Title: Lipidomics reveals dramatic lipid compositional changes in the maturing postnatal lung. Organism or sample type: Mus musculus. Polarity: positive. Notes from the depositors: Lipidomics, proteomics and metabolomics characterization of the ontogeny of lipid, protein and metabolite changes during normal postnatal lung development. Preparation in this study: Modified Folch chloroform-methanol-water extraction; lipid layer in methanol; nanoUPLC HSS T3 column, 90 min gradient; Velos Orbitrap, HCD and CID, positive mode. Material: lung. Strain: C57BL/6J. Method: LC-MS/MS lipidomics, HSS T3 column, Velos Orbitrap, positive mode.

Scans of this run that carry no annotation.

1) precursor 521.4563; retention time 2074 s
109.0107=4|111.0804=2|121.1364=4|123.1077=7|135.0740=11|137.1141=7|149.0051=4|183.1941=4|184.0896=3|193.1113=3|211.1200=36|219.1655=9|237.2136=40|247.2109=2|265.1557=10|293.1750=6|447.4101=11|463.3883=2|476.3338=3|503.3033=11|504.3703=5|521.4568=100

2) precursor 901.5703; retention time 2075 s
287.1401=27|498.1165=25|517.3542=72|541.3530=77|590.3702=20|615.4968=20|641.5835=26|642.6084=20|716.7445=24|717.6223=24|757.7369=30|807.7915=24|814.6001=22|826.5570=16|839.4763=22|841.6997=42|842.5817=52|871.4811=89|872.5786=25|882.9364=45|883.7291=100|884.5161=36

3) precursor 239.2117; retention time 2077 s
124.1284=17|139.1611=3|141.1538=3|163.0849=2|164.1163=12|178.1930=4|179.1298=4|182.0818=43|183.1145=3|196.0962=13|197.0787=5|203.1197=3|221.1096=100|222.1117=33

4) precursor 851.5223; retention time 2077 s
93.0693=4|95.0848=5|105.0693=4|117.0693=4|119.0849=4|124.9990=7|131.0845=4|133.1006=4|145.1000=6|155.0098=8|157.0998=5|171.1154=4|173.1315=4|184.0720=100|185.0754=10|185.1322=3|286.9888=14|311.2345=6|313.2484=4|385.2685=4|387.2875=7|851.5212=5

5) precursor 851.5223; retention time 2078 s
184.0108=18|293.2496=7|311.2279=12|313.2508=15|369.2884=15|383.2929=9|385.2179=100|387.3974=97|407.2951=9|465.3875=8|545.3796=9|623.6021=7|662.4343=8|666.5759=26|759.4954=15|764.5112=32|767.4521=9|777.4534=28|792.6427=23|793.3879=9|830.3250=8|833.5713=65

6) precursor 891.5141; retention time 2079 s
387.3206=3|407.2597=13|409.2811=9|487.2289=6|489.3157=5|505.2178=100|507.2498=61|508.0068=4|873.4891=14

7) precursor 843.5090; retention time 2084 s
120.9654=26|184.0720=100|185.0760=7|195.0016=5|337.2719=11|338.2748=15|339.2777=7|361.2718=7|385.2715=13|386.2748=13|387.2776=9|407.2519=9|408.2574=19|409.2582=8|458.2318=8|488.2117=5|489.2078=6|505.2278=7|506.2321=17|507.2339=11|671.4956=7|843.5116=17

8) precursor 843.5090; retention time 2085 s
184.0539=22|361.3139=18|385.3616=25|407.4420=7|408.3485=11|457.2927=26|458.2860=38|459.2108=22|481.2982=9|482.2944=23|483.3121=16|488.2895=9|489.2473=13|505.3837=58|506.2809=100|507.2290=87|658.6213=18|671.5636=24|745.5552=6|783.5759=10|784.6210=12|825.5425=90

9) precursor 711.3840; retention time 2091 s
251.1857=6|309.0400=6|312.2850=8|399.2676=5|423.5005=7|425.4823=5|482.5456=5|517.8126=5|535.7772=6|587.5204=9|613.6086=11|637.3312=6|648.3553=7|651.2904=6|652.5050=100|653.4713=47|655.4731=5|667.4659=8|668.2440=7|675.5713=14|693.5122=26|694.2935=7

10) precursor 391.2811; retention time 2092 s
113.0862=36|148.9778=100|166.9862=21|260.9825=31|279.0826=99|279.9528=2|373.2794=8

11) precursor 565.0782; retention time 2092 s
104.1065=14|116.9673=3|149.0441=3|184.0721=100|185.0763=5|195.0349=31|229.1767=5|230.1805=2|310.9947=3|329.0050=4|371.0522=5

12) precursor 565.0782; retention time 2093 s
184.0393=17|336.1922=6|337.2083=6|371.0190=100|371.9993=2|423.3802=6|424.3728=7|477.1325=4|546.5740=6|547.4352=11

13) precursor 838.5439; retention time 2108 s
184.0390=13|269.1949=2|461.2233=7|485.2308=8|621.5435=4|652.6763=4|653.6000=100|724.1191=2|764.4954=2|779.6105=14|780.6079=3|795.5188=2|820.6309=23|821.5272=3

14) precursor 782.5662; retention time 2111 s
184.0208=87|327.2573=2|364.3042=11|419.3210=11|473.2787=3|597.5206=16|599.5391=5|641.5391=100|684.7230=2|723.4761=41|724.5923=4|764.5764=14

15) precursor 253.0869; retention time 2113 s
98.1111=2|139.1397=4|153.1240=2|169.1395=4|178.1674=20|179.1305=3|193.0494=7|194.1940=5|195.1060=10|196.1004=65|197.0356=4|207.1623=3|210.1550=3|211.0135=22|217.1913=6|221.2680=3|235.1558=100|236.1530=35

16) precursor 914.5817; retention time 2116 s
385.2374=91|387.2499=100|387.9766=3|509.1836=24|510.2036=28|511.2112=15|512.2078=20|513.3004=3|528.2546=4|529.2325=2|530.3213=3|697.6301=4|840.4612=12|841.4452=3|851.5031=7|855.4747=2|869.5762=12|896.5492=6

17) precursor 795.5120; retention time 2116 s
95.0848=3|105.8743=2|124.9999=2|184.0720=100|185.0757=11|199.1468=3|337.2711=11|407.3522=2|549.4620=4|567.4740=7|614.7404=2|623.4982=24|654.5513=3|697.5369=5|736.2917=2|737.4290=8|778.5471=2|795.5104=18

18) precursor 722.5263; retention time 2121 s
183.9937=51|450.2817=36|468.3038=87|469.2228=4|470.2830=2|478.3916=49|496.3415=100|598.5294=2|607.4968=3|641.5667=2|704.5680=22|705.5609=6

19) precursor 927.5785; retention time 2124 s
541.3965=38|543.2522=53|573.2952=41|577.4340=44|597.3300=40|621.7458=40|622.6356=72|638.2540=37|667.4225=89|781.3748=32|782.6637=34|837.6117=35|841.8613=41|842.5018=51|851.4657=31|854.6215=33|864.4224=100|865.4750=33|867.4879=78|883.7406=64|896.8434=63|909.6392=65

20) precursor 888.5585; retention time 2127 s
361.3895=22|385.2523=40|485.2833=100|486.1439=13|505.3383=17|509.2654=18|510.2100=21|511.1693=64|529.1348=19|632.4315=15|685.6771=13|703.6266=57|801.6582=25|814.4276=41|815.4686=24|828.5292=26|829.5930=32|847.0923=14|856.4458=18|859.2288=15|870.5581=26|871.6019=27

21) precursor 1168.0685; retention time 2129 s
576.0196=27|604.0762=13|676.1021=4|704.0968=100|705.0348=2|1150.1595=6|1151.0170=11

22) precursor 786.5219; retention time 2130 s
184.0180=100|462.3891=4|502.4409=2|522.4681=2|601.5383=10|644.4894=2|645.5641=7|663.5159=4|701.5436=4|727.4767=12|728.5415=6|729.7866=3|743.6489=4|768.5001=16|769.6428=4

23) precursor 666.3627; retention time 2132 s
215.1414=3|223.0505=4|271.2035=7|279.1123=9|335.1747=9|433.1512=7|453.1200=9|509.1815=43|565.2435=12|621.3056=100

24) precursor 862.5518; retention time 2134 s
92.8945=3|100.1054=3|116.9992=3|120.9649=6|124.1038=4|180.8090=4|184.0719=100|207.9969=25|219.1725=3|221.0590=3|280.0733=3|349.2180=4|461.2013=19|485.1997=73|503.2109=33|509.2002=24|536.4655=4|545.1588=3|583.5601=4|642.0358=3|655.5628=5|798.1078=4

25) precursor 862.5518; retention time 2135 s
184.0617=3|207.9137=5|461.1554=28|485.1880=74|503.2995=10|507.2236=2|509.1601=100|519.6260=3|520.4469=3|537.4984=3|594.3051=2|662.5819=3|677.5182=20|756.8801=2|775.5538=14|788.4929=11|789.5347=13|803.5208=12|804.7247=5|826.5227=9|844.6147=15|845.5319=7

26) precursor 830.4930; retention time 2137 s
184.0538=14|210.1048=42|282.9888=2|478.5052=3|645.4760=100|646.2202=4|647.4645=5|689.5490=8|707.7587=3|745.7433=5|756.2787=4|770.9197=11|771.5935=13|772.7648=2|786.2463=3|787.5160=9|794.6805=4|812.5465=12

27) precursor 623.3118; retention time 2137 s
147.1158=5|148.1191=3|189.1621=1|190.1667=1|223.0493=1|239.0451=1|240.0488=1|244.9956=3|245.9981=1|279.1121=1|295.1073=2|296.1102=1|321.0267=2|322.0298=1|377.0905=2|378.0925=3|379.0948=2|433.1510=10|434.1541=21|435.1569=16|511.1937=1|623.3129=100

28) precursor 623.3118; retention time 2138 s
242.1666=5|271.1948=6|272.1747=10|273.1993=6|279.1574=4|280.0827=5|335.1095=8|336.1496=11|337.1911=10|377.0730=4|378.1662=5|433.1543=31|434.1614=46|435.1400=14|454.1187=6|509.1817=4|510.2043=24|511.2006=34|565.3778=4|566.2852=33|567.2700=100|567.9448=4

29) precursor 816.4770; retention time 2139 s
183.9937=57|184.9924=6|194.9325=42|196.0724=100|337.1939=74|438.2394=4|439.2386=4|461.1601=24|462.1637=9|631.6368=26|644.3870=3|675.5956=3|735.4910=4|741.7458=4|742.4891=5|753.5247=8|756.4160=5|757.6320=4|771.5210=5|797.6440=13|798.6135=19|816.4802=37

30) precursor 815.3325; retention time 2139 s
184.0199=56|184.9766=5|194.9716=100|359.3207=8|360.3272=5|437.2642=7|438.2018=7|439.2093=2|461.1596=24|462.2346=3|479.2718=5|629.6296=8|630.5532=19|643.5911=6|673.6028=3|741.5179=8|751.6583=2|754.8262=2|755.6031=3|756.5833=2|796.7251=7|797.7046=13

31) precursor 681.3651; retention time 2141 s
184.0789=36|185.1528=9|253.0958=7|395.4117=8|437.7700=8|455.6838=10|487.4902=6|496.4975=24|540.4236=19|563.5964=7|583.5990=15|591.5897=10|618.5129=11|621.3638=52|622.3774=100|623.2571=7|637.3575=7|644.6371=15|646.4257=10|662.5359=11|663.3303=45|664.3044=13

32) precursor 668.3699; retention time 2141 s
223.0502=2|271.2041=3|272.2079=3|279.1119=4|280.1163=4|335.1755=2|336.1782=4|337.1801=3|434.1551=3|435.1561=3|454.1227=4|455.1261=4|509.1821=3|510.1852=16|511.1874=27|566.2466=3|567.2500=10|622.3094=11|623.3128=100

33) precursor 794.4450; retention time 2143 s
174.0070=27|184.0335=7|337.2959=4|338.2586=3|359.2177=9|360.2436=7|434.2861=3|435.2877=5|440.1899=4|457.2052=100|458.1799=90|459.0130=6|609.5624=6|622.3746=3|653.6138=13|719.4214=3|720.4641=5|735.4935=12|738.4633=4|775.4412=5|776.4327=57|777.3638=4

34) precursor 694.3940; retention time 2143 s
184.0309=100|336.3489=3|468.4496=3|509.6501=2|551.5895=2|621.3121=66|622.4224=8|634.2726=3|635.4279=3|649.5377=3|676.5704=52|677.6891=3

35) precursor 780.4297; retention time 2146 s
160.1251=6|184.0149=36|361.3511=16|392.3152=2|417.2994=3|595.5330=40|597.6163=6|621.5693=11|639.5827=31|643.4348=2|655.7968=4|720.5089=7|721.4760=42|722.5778=3|726.1492=3|735.4187=3|737.6323=3|761.4979=4|762.4491=100|763.6071=2

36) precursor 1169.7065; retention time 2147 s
333.9027=7|576.1262=7|577.0540=16|604.0377=95|605.1383=100|606.1113=45|607.2318=7|676.1561=40|677.0828=59|678.1185=12|704.0697=21|705.0452=58|706.1329=12|863.3844=7|874.0104=8|913.5154=17|1003.4952=6|1052.0583=7|1085.4694=11|1151.2229=46|1152.1898=41|1153.0380=8

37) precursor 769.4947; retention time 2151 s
119.0849=5|124.9984=7|129.0526=5|131.0856=6|145.1017=6|162.9772=4|184.0719=100|185.0757=13|265.8123=4|267.2088=15|285.2195=22|313.2720=33|321.2594=4|333.1552=4|359.2572=24|422.0908=4|462.0636=5|505.5550=5|597.4750=6|621.2895=8|647.4885=5|709.0457=5

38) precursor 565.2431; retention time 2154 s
215.0679=3|241.1469=3|271.1647=12|279.0843=6|335.1169=15|371.0832=2|453.0660=7|509.1591=100|510.0659=3

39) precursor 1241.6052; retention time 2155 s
621.4009=100|645.3163=8|665.2771=8|723.5276=7|809.6672=12|915.5403=9|928.9447=10|934.6622=7|957.9220=9|980.1263=11|985.7693=5|1046.6331=15|1091.0001=9|1124.0819=9|1156.5437=8|1167.7307=10|1182.4069=6|1186.8796=10|1192.7472=9|1219.0000=10|1221.4293=8|1224.1433=22

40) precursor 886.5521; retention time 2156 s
402.3425=14|509.2630=18|560.4336=18|626.5833=33|635.1011=18|644.4369=16|669.6102=14|679.4297=16|687.7832=13|701.6222=50|728.6029=16|729.4794=14|799.6726=40|804.5743=18|812.3293=21|826.6316=15|827.5747=20|828.7118=19|842.2906=46|850.6251=22|866.8694=24|868.5801=100

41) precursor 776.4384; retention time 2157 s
184.0659=89|185.1081=6|390.4056=11|392.2996=14|496.3747=8|588.1345=8|591.7076=13|617.5954=6|621.4174=35|635.4713=18|652.7356=26|655.6019=6|670.6895=5|673.4943=6|689.5472=8|703.4669=8|713.7241=6|716.4908=13|717.4741=17|719.7046=5|758.5680=100|759.5206=11

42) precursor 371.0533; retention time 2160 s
128.9550=3|147.0599=4|195.0101=12|241.0805=5|259.1917=15|283.0447=3|294.9462=7|311.1945=6|328.9779=55|353.1966=16|354.3733=3|355.0840=100|355.9360=3

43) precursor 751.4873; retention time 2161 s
124.9988=3|129.0538=2|145.1000=2|155.0095=3|159.1155=2|184.0720=100|185.0754=13|185.1312=2|187.1469=3|201.1622=4|243.2085=3|257.2251=2|267.2089=17|285.2195=18|288.0429=3|313.2717=34|341.2457=3|359.2557=25|610.4202=3|751.4822=3

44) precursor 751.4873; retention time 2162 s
183.9608=28|185.0244=5|201.0639=5|243.1631=5|267.1962=24|285.1216=17|313.2521=39|341.1809=3|359.1819=100|360.1743=4|364.2498=5|365.1680=4|388.1299=5|390.2307=4|449.1815=11|589.7190=3|610.6382=6|662.4279=7|669.5604=18|691.3485=4|692.6298=4|733.5597=67

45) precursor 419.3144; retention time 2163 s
71.0838=18|83.0858=2|85.0679=24|99.0768=6|113.0587=18|127.0509=92|140.9995=16|149.0442=5|261.0115=21|274.9805=100|275.9169=2|279.1539=13|289.1404=9|293.0657=79|307.0805=4|356.1872=2|401.3446=9|419.3148=5

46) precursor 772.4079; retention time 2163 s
183.9912=100|221.0601=4|295.0941=3|337.3187=11|338.2056=5|386.0903=3|388.3110=7|450.3947=5|487.1495=3|496.3310=10|499.3687=4|589.5116=8|600.6161=12|631.5549=19|674.6232=8|698.6011=4|712.1542=6|713.4797=40|729.4861=10|736.4904=5|754.6028=59|755.6085=3

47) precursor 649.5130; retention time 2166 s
124.9991=3|184.0722=100|185.0757=30|186.0764=14

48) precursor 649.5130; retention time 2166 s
184.0336=100|184.9994=40|186.1027=18|631.5911=19

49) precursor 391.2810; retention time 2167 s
113.0143=37|148.9698=100|166.9855=18|261.1750=18|279.0453=94|331.1403=3|373.3279=8|374.3780=2

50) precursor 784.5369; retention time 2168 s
183.9273=16|266.2989=3|311.2535=3|329.2047=9|364.2108=48|403.2526=12|421.2803=90|599.4380=3|643.5388=100|644.2861=3|725.5889=6|766.5444=33

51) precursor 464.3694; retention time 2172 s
94.8822=25|106.8816=34|124.9993=91|149.0222=57|171.1365=49|184.0721=100|212.8866=28|224.2007=46|271.8828=26|277.7614=24|372.0688=33|446.4317=42|455.3952=30

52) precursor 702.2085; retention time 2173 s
183.9909=100|184.9373=21|186.0081=4|207.0499=6|223.0638=13|281.0589=10|297.0321=11|315.0637=4|355.0721=21|364.2993=12|371.1164=33|429.0415=45|445.0277=58|518.5936=4|519.4087=8|642.3669=13|643.4066=6|651.1501=6|667.1209=48|683.5670=8|684.5120=16|685.6389=4

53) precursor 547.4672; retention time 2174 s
123.1189=40|135.0062=22|149.1033=19|151.0787=16|163.1360=17|175.1823=14|211.1695=44|219.1935=21|235.1383=15|237.1554=100|238.2498=15|245.2360=21|263.2301=57|291.1397=34|313.3823=19|314.2768=18|319.2159=75|339.3206=15|473.5119=34|487.8799=15|529.3346=56|530.3911=31

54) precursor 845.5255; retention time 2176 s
93.0695=3|95.0853=3|120.9659=4|121.1002=3|129.0540=2|173.0184=2|173.8234=2|184.0722=100|185.0760=11|329.2453=3|338.2748=6|363.2867=9|385.2710=6|387.2890=7|388.2925=3|389.2943=2|409.2743=3|635.9065=2|662.4805=12|673.5153=10|691.5262=6|845.5237=18

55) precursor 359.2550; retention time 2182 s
91.0538=93|93.0694=100|95.0851=84|105.0694=80|107.0850=56|109.1007=34|117.0693=67|119.0849=100|121.1006=54|129.0540=72|129.0693=27|131.0848=88|133.1005=60|135.1160=36|145.1003=69|147.1161=39|157.1003=29|159.1159=55|173.1314=30|201.1625=41|267.2094=49|285.2194=38

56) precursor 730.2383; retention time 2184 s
184.0264=100|184.8484=4|222.9722=13|281.0365=6|297.0069=9|355.0611=24|371.1626=47|429.1425=74|431.3365=7|445.1071=58|519.2058=7|545.5182=18|546.5370=6|589.5957=18|651.2271=6|667.1742=32|669.7214=9|670.4999=81|671.5088=47|711.5718=5|712.6221=16|721.4720=4

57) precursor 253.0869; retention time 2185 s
125.1470=3|137.0978=3|138.1020=26|142.0741=3|154.1057=3|178.1817=28|180.2082=3|193.1206=8|194.1068=3|195.0515=12|196.1165=81|196.8782=4|210.1954=3|211.0740=22|223.1530=2|235.1584=100|236.2393=40

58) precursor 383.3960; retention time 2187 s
135.0743=15|137.0912=14|161.1003=18|163.1397=24|177.1143=17|181.1224=12|191.1464=10|203.1155=10|229.1435=13|243.1588=12|247.2614=57|253.1512=12|271.0871=13|273.2360=19|299.3241=16|323.2113=16|338.3345=41|347.2170=14|355.3622=11|365.3160=100|366.2838=19|367.3942=46

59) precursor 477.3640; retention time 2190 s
155.1379=4|221.2387=3|222.0711=3|225.1199=4|283.2705=6|285.0586=3|296.1858=3|313.1951=3|329.3971=2|369.1187=13|370.1290=20|385.3395=6|399.9130=5|417.0837=8|419.2279=11|421.7018=3|432.2434=4|444.1505=9|458.2063=5|459.9521=100|460.9523=7|468.8668=4

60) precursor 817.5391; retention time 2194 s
120.9653=8|124.9989=3|163.1106=25|164.1141=7|184.0721=100|185.0763=4|195.0018=3|219.1728=96|220.1761=38|339.2874=7|340.2905=7|359.2585=3|381.2377=5|382.2413=4|459.2463=4|460.2499=5|479.2148=5|480.2154=6|481.2288=4|482.2330=4|551.4252=6|635.4602=7

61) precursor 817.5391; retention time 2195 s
184.0685=6|219.0925=6|458.2719=2|459.1726=7|460.2029=7|479.2358=11|480.2146=14|481.2236=4|482.2373=6|547.5349=2|551.4703=4|576.2258=34|577.2070=64|631.7152=4|632.3662=35|633.3041=100|688.4125=6|689.3547=18|718.5525=3|759.3342=6|782.5496=6|800.4855=7

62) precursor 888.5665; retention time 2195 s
184.0716=100|185.0772=9|239.9897=5|320.9911=6|351.0385=6|393.6532=6|427.8184=7|461.2018=12|485.1986=11|487.2156=37|505.2244=20|509.1991=75|511.2169=16|527.2118=19|692.0964=7|815.3988=7

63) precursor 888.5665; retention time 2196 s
485.1906=5|487.2186=62|487.9714=6|505.2409=10|509.1391=100|511.1389=19|607.4470=6|702.9773=7|703.6763=7|717.5453=28|801.6875=17|814.3320=17|815.3894=16|828.2979=17|829.6262=10|845.4547=5|852.5435=40|856.6315=6|866.0912=5|870.5514=20|871.6550=12|888.5770=15
